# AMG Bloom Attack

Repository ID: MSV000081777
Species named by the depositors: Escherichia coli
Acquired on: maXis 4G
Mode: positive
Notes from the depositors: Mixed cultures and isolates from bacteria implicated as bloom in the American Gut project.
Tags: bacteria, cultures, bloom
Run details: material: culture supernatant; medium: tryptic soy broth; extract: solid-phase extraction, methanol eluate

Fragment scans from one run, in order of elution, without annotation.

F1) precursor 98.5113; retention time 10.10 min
87.0035: 999
96.0084: 840
90.9462: 69
97.0088: 65
86.0061: 62
77.9976: 58
95.0114: 35

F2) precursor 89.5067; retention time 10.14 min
87.0034: 999
86.0063: 99

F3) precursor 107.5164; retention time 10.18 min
95.0113: 999
86.0063: 932
96.0079: 597
87.0032: 558
105.0116: 201
77.9986: 155
97.0101: 134
84.0111: 97
77.0021: 94
89.9588: 82
98.0062: 82
94.0111: 73
98.9498: 64
93.0172: 49

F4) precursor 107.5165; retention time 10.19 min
87.0030: 999
95.0114: 794
96.0071: 655
86.0061: 538
77.0009: 180
104.0162: 169
90.9458: 150
98.0135: 123
105.0106: 96
77.9985: 73
85.9857: 66
100.9426: 62
79.0528: 48
90.8996: 46

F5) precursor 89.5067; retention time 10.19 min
87.0035: 999
77.9985: 60
86.0057: 34

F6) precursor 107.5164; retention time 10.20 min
86.0047: 999
87.0040: 835
96.0091: 747
95.0099: 678
104.0039: 106
99.0070: 79
98.0122: 74
100.0082: 72
105.0149: 62
98.9503: 60
88.9523: 58
93.0628: 58
97.9596: 55
100.9445: 46

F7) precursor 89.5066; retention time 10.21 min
87.0034: 999
77.9978: 58
86.0058: 32

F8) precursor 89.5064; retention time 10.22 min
87.0037: 999
77.9979: 58
86.0058: 57

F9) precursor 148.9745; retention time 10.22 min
131.9725: 999
113.9627: 541
148.9747: 481
90.9473: 293
130.9650: 220
108.9242: 151
116.9703: 147
141.9586: 115
85.0886: 110
106.9490: 101
110.0093: 96
142.9573: 96
83.0467: 87
102.0579: 87

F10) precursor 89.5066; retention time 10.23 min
87.0033: 999
77.9989: 68
86.0057: 57

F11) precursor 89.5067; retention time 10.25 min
87.0034: 999
77.9985: 49
86.0062: 35

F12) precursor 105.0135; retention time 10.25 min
86.9398: 999
97.0094: 905
88.9307: 226

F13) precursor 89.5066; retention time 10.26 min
87.0038: 999
77.9988: 64
86.0064: 35

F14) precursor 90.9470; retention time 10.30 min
88.0043: 999
87.0034: 936
90.9448: 445
89.0019: 242
86.0185: 229
88.0220: 140
79.0181: 89

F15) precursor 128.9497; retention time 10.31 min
128.9480: 999
105.9550: 148
87.9433: 117
89.9413: 113
118.9675: 98
110.0171: 94
120.9678: 94
90.9467: 86
112.9562: 86
99.9486: 59

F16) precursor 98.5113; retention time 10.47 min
96.0087: 999
87.0048: 748
90.9474: 164
78.0004: 102
97.0097: 102
86.0050: 86
88.0023: 56
89.0011: 44

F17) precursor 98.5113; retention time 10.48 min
96.0087: 999
87.0034: 768
95.0122: 116
78.0009: 84
87.0858: 33

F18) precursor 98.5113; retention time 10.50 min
87.0039: 999
96.0101: 641
97.0034: 109
95.0128: 90
77.9987: 72
90.9438: 64
88.9518: 40

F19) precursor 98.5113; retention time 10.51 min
96.0090: 999
87.0038: 785
77.9982: 260
86.0065: 183
89.9407: 51

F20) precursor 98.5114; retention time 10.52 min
96.0093: 999
87.0030: 894
78.0000: 53
88.0028: 46
97.0079: 31

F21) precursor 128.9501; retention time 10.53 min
89.9396: 999
128.9479: 819
86.0013: 619
90.9306: 599
74.9527: 500
111.9123: 480
123.9602: 440
103.9467: 400
86.9473: 340
106.9197: 320
110.0558: 300
106.9388: 260

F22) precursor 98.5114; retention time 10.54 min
87.0034: 999
96.0092: 587
96.1254: 112

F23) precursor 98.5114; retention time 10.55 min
96.0086: 999
87.0041: 745
81.9382: 86
90.9494: 69

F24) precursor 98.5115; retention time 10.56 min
96.0086: 999
87.0035: 818
90.0135: 100
95.9868: 64
86.0007: 56
90.9481: 51

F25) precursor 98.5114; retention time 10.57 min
87.0045: 999
96.0084: 988
86.0043: 404
97.0104: 102
79.0177: 75
89.9510: 67
90.9493: 48

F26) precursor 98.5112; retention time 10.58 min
87.0037: 999
96.0080: 492
78.0004: 161
97.0072: 63
86.9142: 57
91.9746: 51
86.0038: 49
87.1147: 42
90.9480: 42

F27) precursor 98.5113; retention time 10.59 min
87.0039: 999
96.0110: 552
95.0118: 124
90.0597: 33

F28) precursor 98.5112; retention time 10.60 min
96.0077: 999
87.0036: 762
77.9988: 249
88.0002: 113

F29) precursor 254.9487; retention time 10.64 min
213.9203: 999
231.9316: 855
195.9107: 242
197.1342: 238
159.9671: 227
201.9211: 212
195.1387: 201
214.9706: 193
236.9318: 148
215.9001: 144
183.9078: 140
181.9584: 136
195.1125: 136
231.9679: 136

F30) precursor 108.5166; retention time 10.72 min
96.0092: 999
87.0036: 611
86.0060: 120
91.9029: 114
99.0113: 101
88.0075: 96
105.0126: 57
89.9368: 47

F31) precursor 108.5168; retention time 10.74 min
87.0027: 999
96.0089: 855
95.0108: 348
99.0112: 177
86.0052: 118
78.0003: 112
97.0133: 100

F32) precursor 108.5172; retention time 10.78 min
87.0032: 999
96.0094: 959
86.0055: 142
95.0123: 85
105.0142: 55
106.9328: 43
98.0031: 36
77.9927: 31

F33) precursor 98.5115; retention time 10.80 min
87.0038: 999
96.0088: 581
97.0080: 81
96.0667: 49

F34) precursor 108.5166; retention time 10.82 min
87.0033: 999
96.0077: 569
105.0122: 112
86.0074: 107
77.0046: 56
77.9999: 51
97.0107: 45
99.9449: 38
106.9423: 37

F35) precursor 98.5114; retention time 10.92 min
96.0086: 999
87.0041: 586
90.9869: 157
82.0227: 136
87.9989: 103
74.9360: 78

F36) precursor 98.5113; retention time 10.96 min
96.0079: 999
87.0035: 258
90.9479: 105

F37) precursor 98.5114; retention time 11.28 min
96.0084: 999
87.0041: 880
95.8934: 113
81.0428: 86
88.0019: 83
90.9466: 83
95.0105: 50
96.0841: 47

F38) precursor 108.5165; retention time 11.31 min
87.0044: 999
96.0069: 339
95.0112: 230
86.0061: 200
97.0288: 94
77.9993: 88
93.0497: 65
90.9467: 53

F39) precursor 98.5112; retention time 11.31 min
87.0030: 999
96.0096: 675
95.0056: 115
97.0085: 97
77.9977: 84
86.0051: 73
88.9500: 70

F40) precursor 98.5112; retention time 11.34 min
87.0031: 999
96.0111: 263
95.0091: 192
90.0090: 111
88.0035: 78

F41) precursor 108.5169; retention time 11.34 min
96.0092: 999
87.0040: 572
77.9964: 169
105.0144: 125
95.0115: 84
86.0076: 79
87.0299: 57
94.0118: 37
97.0075: 34

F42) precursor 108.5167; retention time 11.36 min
96.0086: 999
87.0036: 885
105.0125: 170
95.0119: 128
77.9983: 117
99.0148: 106
86.0064: 100
107.0129: 80
100.9439: 70
93.0209: 59
85.0061: 52
99.9452: 52
104.0060: 45
87.0606: 41

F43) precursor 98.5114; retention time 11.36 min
96.0084: 999
87.0022: 978
86.0051: 196
97.0078: 117
95.0070: 109
90.9436: 67

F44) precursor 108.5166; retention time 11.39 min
87.0030: 999
96.0077: 678
95.0106: 247
95.9550: 97
97.0074: 89
85.0042: 76
86.0009: 76
99.0102: 66
93.9566: 63
90.9062: 55
96.8787: 37

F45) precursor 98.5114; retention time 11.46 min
96.0087: 999
87.0038: 191
86.0065: 61
84.0527: 57

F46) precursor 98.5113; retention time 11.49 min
96.0082: 999
87.0040: 688
78.0008: 135
90.9458: 84
88.9532: 66

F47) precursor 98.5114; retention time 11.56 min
96.0078: 999
87.0037: 869
97.0112: 103
95.0115: 84

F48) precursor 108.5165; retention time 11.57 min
96.0092: 999
87.0033: 849
86.0045: 107
98.0150: 78
104.0204: 67
85.0079: 65
99.0122: 59
88.9988: 55
86.9547: 48
97.0047: 46
92.9262: 42
106.0027: 42
90.9035: 40
105.1280: 34

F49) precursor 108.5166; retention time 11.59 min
96.0097: 999
87.0044: 878
97.0106: 243
105.0140: 232
106.0203: 145
78.0003: 136
107.0103: 122
86.0062: 107
93.0187: 90

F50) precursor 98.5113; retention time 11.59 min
87.0028: 999
96.0068: 461
97.0066: 273
77.9972: 118

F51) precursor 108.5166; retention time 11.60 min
87.0051: 999
96.0071: 919
95.0127: 223
77.9975: 180
105.0145: 171
86.0039: 168
88.0050: 120
100.9418: 83
99.9482: 77
90.9022: 68
99.0137: 66
94.0130: 63

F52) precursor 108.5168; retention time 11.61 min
96.0081: 999
87.0045: 504
106.0136: 129
105.0131: 67
95.0134: 57
90.9496: 49
97.0093: 49
99.0134: 46
94.0119: 40

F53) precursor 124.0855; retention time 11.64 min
124.0861: 999
106.0704: 149
117.9573: 86
114.9546: 80
112.0379: 67
113.9647: 59
90.9436: 53
116.9718: 46
96.0434: 36
85.9372: 34

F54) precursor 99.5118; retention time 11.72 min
97.0100: 999
96.0067: 616
87.0053: 279
77.9970: 197
88.0044: 157
97.9968: 64

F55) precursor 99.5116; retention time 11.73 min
97.0092: 999
88.0022: 408
96.0065: 210
87.0019: 101
77.9977: 75
90.9487: 69
89.9995: 67
98.0056: 59

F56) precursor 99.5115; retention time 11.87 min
97.0086: 999
98.0007: 222
80.9707: 190
74.9359: 174
88.0014: 95

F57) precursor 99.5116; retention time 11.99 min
97.0093: 999
88.0026: 204
98.0113: 186
87.0035: 113
97.1280: 57
89.0004: 52
96.0077: 48
78.9995: 46
89.9972: 34

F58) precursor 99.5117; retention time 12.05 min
97.0083: 999
88.0027: 528
98.0063: 280
89.0016: 155
78.9992: 82
96.0104: 61
92.9459: 55
83.9980: 51
78.0714: 38
86.9982: 36

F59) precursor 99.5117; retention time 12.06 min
97.0089: 999
88.0032: 248
98.0070: 184
96.0072: 68
78.9977: 54
89.0008: 50
93.0045: 36

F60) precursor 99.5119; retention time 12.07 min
97.0088: 999
88.0047: 157
98.0093: 50

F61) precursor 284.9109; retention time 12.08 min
279.9055: 999
228.8949: 935
261.8980: 629
233.8995: 391
251.9097: 374
252.9220: 272
148.9601: 264
259.8961: 264
256.8925: 251
263.8871: 221
281.8898: 217
220.8704: 179
235.8916: 153
283.1064: 153

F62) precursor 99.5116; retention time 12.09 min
97.0085: 999
88.0045: 445
89.0022: 108
87.0028: 70
98.0097: 50
88.0969: 39
78.9964: 33
92.9479: 31

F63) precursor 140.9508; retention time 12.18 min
140.9504: 999
82.0274: 167
115.9588: 136
85.0383: 128
81.0357: 120
128.9507: 109
101.0198: 97
136.9530: 97
80.9300: 82
129.9554: 82
96.9710: 74
90.9477: 66
74.9363: 54

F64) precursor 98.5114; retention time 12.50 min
87.0036: 999
96.0082: 623
86.0069: 80
95.0139: 41
97.0033: 34

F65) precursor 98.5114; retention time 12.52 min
87.0040: 999
96.0081: 870
90.9464: 102
86.0015: 62
77.9985: 50
97.0082: 48
95.0111: 32
88.0042: 31

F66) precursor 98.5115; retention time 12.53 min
87.0032: 999
96.0087: 834
95.0118: 95
90.9469: 67
92.0004: 65
81.9354: 45
97.0075: 44

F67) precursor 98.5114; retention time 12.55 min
87.0031: 999
96.0083: 793
95.0067: 80
90.9460: 44
86.0060: 42
87.0436: 37
95.9681: 30

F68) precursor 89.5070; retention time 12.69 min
87.0032: 999
77.9985: 63

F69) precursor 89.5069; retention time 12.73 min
87.0032: 999
78.0015: 77
86.0078: 75

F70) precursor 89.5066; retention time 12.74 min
87.0029: 999
86.0065: 51
77.9987: 43

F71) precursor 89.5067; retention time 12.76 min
87.0032: 999
87.0712: 40
79.0174: 31

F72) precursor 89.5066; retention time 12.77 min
87.0036: 999
77.9989: 165
88.0035: 60
78.0391: 44
78.0225: 35

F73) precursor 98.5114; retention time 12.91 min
96.0082: 999
87.0027: 797

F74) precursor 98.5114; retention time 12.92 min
87.0035: 999
96.0100: 662
90.9456: 76

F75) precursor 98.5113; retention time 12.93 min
96.0083: 999
87.0036: 886
90.9487: 159
88.0037: 101
78.0010: 67

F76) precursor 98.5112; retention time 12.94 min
96.0089: 999
87.0034: 589
77.9959: 78
95.0099: 77
97.0109: 34

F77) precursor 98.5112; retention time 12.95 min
87.0036: 999
96.0083: 521
90.9449: 175
95.0101: 91
88.0225: 71
87.0619: 59

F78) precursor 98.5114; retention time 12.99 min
96.0083: 999
87.0040: 928
98.5120: 170
87.5017: 166
86.5047: 89
